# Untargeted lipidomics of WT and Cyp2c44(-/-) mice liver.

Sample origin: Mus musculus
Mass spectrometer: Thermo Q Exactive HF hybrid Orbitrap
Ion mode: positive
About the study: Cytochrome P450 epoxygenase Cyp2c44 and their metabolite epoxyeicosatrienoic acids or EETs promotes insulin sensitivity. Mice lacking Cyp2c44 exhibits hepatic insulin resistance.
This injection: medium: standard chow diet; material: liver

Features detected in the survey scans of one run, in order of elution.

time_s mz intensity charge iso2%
331 694.4302 2.8e6 1 -
331 652.4194 2.5e6 1 -
331 566.3456 2.3e6 1 -
331 873.4989 1.4e6 1 -
331 327.2896 1.0e6 - -
331 702.4352 1.0e6 - -
332 440.3730 6.2e6 1 -
332 770.4620 1.7e6 1 -
332 352.3204 1.6e6 - -
332 758.4619 1.2e6 1 -
332 486.3452 9.8e5 - -
332 714.4353 8.8e5 - -
333 620.3931 5.7e6 1 -
333 606.3963 4.7e6 1 -
333 552.3287 2.2e6 1 -
333 409.3309 1.3e6 - -
333 596.3560 9.5e5 - -
334 959.6103 9.4e6 1 16
334 502.2892 1.6e6 1 -
334 339.2893 1.4e6 - -
334 395.3518 1.0e6 - -
334 506.3232 1.0e6 - -
334 508.3396 9.9e5 - -
335 540.3655 4.6e6 1 -
335 394.3674 3.4e6 - -
335 333.2424 1.3e6 - -
335 486.3784 8.7e5 - -
336 480.3413 8.9e6 1 -
336 424.2443 7.2e6 2 -
336 336.3106 1.2e6 - -
337 608.3923 9.6e6 1 -
337 564.3296 6.9e6 1 -
337 428.3732 2.5e6 1 -
337 453.3934 1.0e6 - -
338 610.3727 4.9e6 1 -
338 411.3466 4.5e6 1 -
338 436.3415 2.9e6 - -
338 652.3822 2.0e6 1 -
338 433.3295 1.1e6 - -
338 542.4410 8.8e5 1 -
339 606.3760 5.9e6 1 -
339 666.3988 4.7e6 1 -
339 624.3877 3.7e6 - -
339 644.4119 2.2e6 1 -
339 323.2946 1.4e6 - -
339 422.2896 9.6e5 - -
339 340.3209 8.8e5 - -
340 311.2581 2.5e6 1 -
340 616.3617 1.8e6 1 -
340 734.4615 1.4e6 1 -
340 844.4980 1.1e6 - -
340 466.3882 9.3e5 - -
341 636.3875 6.9e6 1 -
341 638.4403 4.0e6 - -
341 637.3063 3.4e6 - -
341 722.4624 1.3e6 1 -
342 578.3454 2.0e6 1 -
342 625.3916 1.2e6 - -
343 660.4234 4.9e6 1 -
343 704.4513 2.2e6 1 -
343 590.3995 2.1e6 - -
343 526.4309 1.2e6 - -
343 506.3613 8.9e5 - -
344 668.3906 8.3e6 1 -
344 580.3254 6.0e6 1 -
344 666.4350 5.6e6 1 -
344 688.4175 5.4e6 1 -
344 420.3320 3.5e6 1 -
344 532.3367 2.5e6 1 -
344 648.3885 2.2e6 1 -
344 644.3903 1.8e6 - -
344 744.4458 1.3e6 - -
344 642.3762 1.1e6 - -
344 678.4353 1.0e6 1 -
344 646.3743 9.5e5 - -
345 680.3911 8.3e6 - -
345 566.3459 4.3e6 1 -
345 670.4055 2.5e6 - -
345 892.5332 2.1e6 1 -
345 468.4045 1.6e6 - -
345 634.4091 1.5e6 1 -
345 508.4470 1.5e6 - -
345 704.4139 1.4e6 - -
345 908.5277 1.2e6 - -
345 704.4882 1.1e6 - -
345 528.4256 9.8e5 1 -
345 469.2932 9.6e5 - -
345 203.2234 8.8e5 - -
346 636.4061 7.6e6 1 -
346 648.4238 5.1e6 1 -
346 506.3243 3.6e6 1 -
346 606.3970 2.7e6 1 -
346 328.2847 1.9e6 - -
346 682.4314 1.7e6 - -
346 732.4461 1.4e6 1 -
346 437.3621 1.4e6 - -
346 392.2279 1.4e6 - -
346 476.3949 1.1e6 - -
346 482.4026 1.1e6 - -
346 582.3403 9.8e5 - -
